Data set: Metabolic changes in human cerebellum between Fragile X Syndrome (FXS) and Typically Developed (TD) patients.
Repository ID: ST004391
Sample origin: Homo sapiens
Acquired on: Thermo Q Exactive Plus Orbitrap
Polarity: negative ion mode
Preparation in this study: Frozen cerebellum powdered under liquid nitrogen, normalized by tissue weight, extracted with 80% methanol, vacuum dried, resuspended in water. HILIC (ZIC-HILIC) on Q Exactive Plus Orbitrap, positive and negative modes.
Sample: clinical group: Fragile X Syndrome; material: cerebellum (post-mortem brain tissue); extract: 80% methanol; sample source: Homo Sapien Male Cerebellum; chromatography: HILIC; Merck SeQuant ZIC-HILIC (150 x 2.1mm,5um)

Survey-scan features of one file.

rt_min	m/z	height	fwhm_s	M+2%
4.85	115.075	4.1e5	20	-
4.85	360.999	2.9e5	15	5
4.87	164.071	1.7e6	13	-
4.87	111.019	7.4e5	15	-
4.87	114.933	2.0e5	23	-
4.89	306.058	1.3e6	13	2
4.92	134.894	5.3e5	13	-
4.97	129.091	4.2e5	15	-
4.97	89.023	3.1e5	73	-
4.99	107.035	4.2e5	9	-
5.04	129.091	4.3e5	9	-
5.09	89.023	2.3e6	4	-
5.09	106.040	1.2e6	6	-
5.09	93.033	1.1e6	6	-
5.09	107.035	4.4e5	6	-
5.09	132.056	2.8e5	6	-
5.09	145.051	2.4e5	6	-
5.14	89.023	7.8e6	4	-
5.14	135.030	3.5e6	13	-
5.14	91.039	3.0e5	15	-
5.14	293.052	2.1e5	10	-
5.14	234.956	7.8e5	12	-
5.19	157.012	3.2e5	16	-
5.19	146.024	2.4e5	13	-
5.19	220.008	2.1e5	12	-
5.21	94.979	5.1e5	19	-
5.23	89.023	2.3e7	7	1
5.23	106.040	9.1e5	10	-
5.26	134.894	5.4e5	19	-
5.28	93.033	1.2e6	6	-
5.31	89.023	2.3e7	7	-
5.31	129.091	4.8e5	12	-
5.31	80.964	2.6e5	29	-
5.33	130.086	2.8e6	12	-
5.38	93.033	1.1e6	6	-
5.43	89.023	3.1e6	6	-
5.43	146.965	7.7e5	38	-
5.45	132.056	2.4e5	7	-
5.48	129.091	4.8e5	9	-
5.48	114.933	2.1e5	34	-
5.50	93.033	1.1e6	6	-
5.50	94.979	5.1e5	18	-
5.55	106.040	1.7e6	15	-
5.55	91.029	2.1e5	12	-
5.62	93.033	1.1e6	6	-
5.62	217.083	3.5e5	15	-
5.62	146.024	2.4e5	31	-
5.67	267.074	8.7e5	13	-
5.67	90.932	1.9e5	16	-
5.70	128.034	4.7e6	15	-
5.70	129.091	4.5e5	10	-
5.70	227.960	6.9e5	12	4
5.72	93.033	1.1e6	6	-
5.77	107.035	3.1e5	12	-
5.79	166.053	1.3e6	159	-
5.79	129.091	5.1e5	20	-
5.79	132.056	3.7e5	10	-
5.79	83.024	2.7e5	13	-
5.82	89.023	8.0e5	9	-
5.82	148.043	4.9e5	12	-
5.84	203.082	4.5e5	13	-
5.84	84.008	2.0e5	40	-
5.84	133.991	1.9e5	13	-
5.89	93.033	1.2e6	10	-
5.89	94.979	5.7e5	48	-
5.92	80.964	2.7e5	32	-
5.92	146.024	2.5e5	107	-
5.92	121.028	2.2e5	107	-
5.92	91.021	2.0e5	34	-
5.99	106.040	1.9e6	18	1
5.99	93.033	1.1e6	9	-
5.99	107.035	6.6e5	10	-
5.99	109.040	5.1e5	12	-
5.99	132.056	4.6e5	9	-
5.99	145.051	4.1e5	9	-
5.99	83.024	3.9e5	6	-
5.99	91.029	1.9e5	10	-
6.06	90.932	2.3e5	18	-
6.09	124.990	3.8e5	12	-
6.09	114.933	2.4e5	9	-
6.09	146.045	2.1e5	12	-
6.11	89.023	6.4e5	4	-
6.14	106.040	1.3e6	7	-
6.14	134.894	4.5e5	6	-
6.18	121.028	2.1e5	13	-
6.21	89.023	6.2e5	6	-
6.21	134.894	4.5e5	6	-
6.26	129.091	5.1e5	7	-
6.26	163.060	2.0e5	13	-
6.28	90.932	2.7e5	12	-
6.31	91.021	2.2e5	28	-
6.33	106.040	5.2e5	7	-
6.33	80.964	2.7e5	13	-
6.33	114.933	2.4e5	19	-
6.33	243.062	2.0e5	11	-
6.40	129.091	4.7e5	6	-
6.40	90.932	2.7e5	12	-
6.45	151.025	3.0e6	13	1
6.48	250.952	6.3e5	11	-
6.48	150.017	2.6e5	13	-
